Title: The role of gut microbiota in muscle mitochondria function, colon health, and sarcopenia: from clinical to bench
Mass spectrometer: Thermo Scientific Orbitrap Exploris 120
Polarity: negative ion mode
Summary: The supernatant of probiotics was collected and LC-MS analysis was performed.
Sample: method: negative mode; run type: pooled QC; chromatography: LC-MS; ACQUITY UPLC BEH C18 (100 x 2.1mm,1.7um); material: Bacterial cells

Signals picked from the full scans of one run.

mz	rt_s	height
158.0	275	4.8e5
751.3	275	4.5e5
667.8	275	4.3e5
230.0	275	3.8e5
214.5	275	3.7e5
751.8	275	3.1e5
977.4	275	2.3e5
774.8	275	2.3e5
781.4	275	2.1e5
825.8	275	1.6e5
294.0	275	1.6e5
221.0	275	1.6e5
1019.4	275	1.5e5
300.0	275	1.5e5
628.8	275	1.4e5
478.1	275	1.3e5
556.7	275	1.3e5
645.3	275	1.1e5
518.2	275	1.0e5
461.0	275	1.0e5
538.2	275	8.4e4
694.8	275	7.6e4
423.2	276	2.0e6
443.6	276	1.8e6
487.2	276	1.0e6
423.7	276	7.9e5
589.2	276	7.5e5
667.3	276	5.8e5
444.1	276	5.6e5
487.7	276	4.5e5
429.0	276	4.0e5
589.7	276	3.9e5
847.3	276	3.4e5
901.9	276	3.1e5
401.2	276	2.8e5
888.3	276	2.7e5
901.4	276	2.6e5
458.2	276	2.2e5
543.2	276	1.2e5
607.3	276	1.1e5
